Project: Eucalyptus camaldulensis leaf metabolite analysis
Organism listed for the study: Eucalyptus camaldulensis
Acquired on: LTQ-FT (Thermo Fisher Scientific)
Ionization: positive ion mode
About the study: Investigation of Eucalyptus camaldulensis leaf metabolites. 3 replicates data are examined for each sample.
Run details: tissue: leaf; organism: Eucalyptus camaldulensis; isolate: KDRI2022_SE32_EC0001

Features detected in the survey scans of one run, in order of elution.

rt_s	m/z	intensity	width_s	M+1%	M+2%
2214	528.290	1.3e4	16	-	-
2215	492.281	6.9e4	11	-	-
2215	538.358	1.1e4	12	-	-
2217	497.236	7.0e4	11	31	-
2217	532.312	4.9e4	14	32	-
2217	515.286	4.8e4	12	31	-
2217	376.035	2.8e4	24	-	-
2217	640.303	2.5e4	21	-	-
2217	528.312	2.5e4	8	-	-
2217	609.232	1.9e4	7	-	-
2217	541.226	1.9e4	11	-	-
2217	497.275	1.5e4	20	-	-
2217	492.264	1.3e4	7	-	-
2217	497.219	1.2e4	8	-	-
2219	639.273	1.7e4	14	-	-
2219	537.248	1.2e4	9	-	-
2221	625.156	4.9e4	10	-	-
2221	499.255	1.3e4	8	-	-
2223	479.192	7.5e4	10	-	-
2223	540.281	5.8e4	8	-	-
2223	557.331	4.4e4	26	-	-
2223	497.185	2.7e4	10	-	-
2223	236.184	2.2e4	8	-	-
2223	552.375	2.0e4	18	-	-
2223	724.355	1.2e4	11	-	-
2225	561.161	2.6e4	9	-	-
2227	617.318	5.7e4	25	27	-
2227	679.258	3.2e4	5	-	-
2227	239.128	2.5e4	6	-	-
2227	744.309	2.3e4	10	-	-
2227	612.210	1.1e4	12	-	-
2228	631.203	4.0e4	9	32	-
2228	377.042	3.8e4	40	-	-
2228	481.171	3.1e4	18	-	-
2228	709.272	2.7e4	6	-	-
2228	565.213	2.5e4	8	-	-
2228	634.344	2.4e4	17	59	-
2228	495.223	2.4e4	8	-	-
2228	649.214	2.3e4	9	-	-
2228	477.213	1.9e4	6	-	-
2228	463.161	1.7e4	9	-	-
2228	706.345	1.7e4	15	-	-
2228	1123.727	1.4e4	12	-	-
2230	311.149	5.0e4	15	-	-
2230	1114.545	1.7e4	7	-	-
2230	631.277	1.5e4	14	-	-
2230	575.211	1.3e4	11	-	-
2231	487.238	6.0e4	9	16	-
2231	1009.526	4.9e4	6	-	-
2231	1026.478	1.4e4	11	-	-
2233	553.229	7.4e4	11	24	-
2233	524.238	2.8e4	6	-	-
2233	535.349	2.0e4	31	-	-
2233	527.264	1.4e4	7	-	-
2233	311.142	1.3e4	11	-	-
2234	891.386	5.5e4	8	-	-
2234	886.430	4.8e4	6	-	-
2234	479.192	4.3e4	8	-	-
2234	461.236	4.2e4	6	-	-
2234	611.232	3.6e4	8	38	-
2234	456.281	3.3e4	12	-	-
2234	420.296	3.3e4	8	-	-
2234	851.410	3.0e4	8	-	-
2234	425.251	2.7e4	6	-	-
2234	606.277	2.5e4	11	-	-
2236	529.335	1.4e4	36	-	-
2237	579.245	5.8e4	9	-	-
2237	556.240	4.2e4	12	-	-
2237	758.326	3.4e4	6	-	-
2237	561.195	2.5e4	6	-	-
2237	539.213	2.4e4	6	-	-
2239	531.151	2.8e4	7	-	-
2239	981.435	2.0e4	8	-	-
2240	551.284	6.5e4	9	-	-
2240	1185.480	3.7e4	6	75	-
2240	1129.482	3.3e4	7	61	-
2240	546.329	2.5e4	6	-	-
2240	682.309	2.5e4	9	-	-
2240	236.184	2.4e4	9	-	-
2240	509.273	2.3e4	7	-	-
2242	1041.323	5.9e4	6	41	-
2242	503.174	3.7e4	9	-	-
2242	359.749	2.5e4	13	-	-
2242	504.318	1.9e4	7	-	-
2245	380.035	7.2e4	12	-	-
2245	522.193	6.1e4	11	-	-
2245	643.373	5.5e4	10	-	-
2245	535.241	5.1e4	10	-	-
2245	521.156	3.4e4	11	-	-
2245	536.211	3.0e4	10	-	-
2245	311.995	2.3e4	11	-	-
2245	530.260	2.3e4	18	-	-
2246	513.252	6.8e4	11	-	-
2246	805.332	6.2e4	9	-	-
2246	532.243	5.9e4	9	-	-
2246	657.313	5.7e4	9	-	-
2246	535.263	5.7e4	10	-	-
2246	513.280	5.6e4	7	25	-
2246	823.414	3.7e4	7	-	-
2246	1121.548	3.1e4	7	-	-
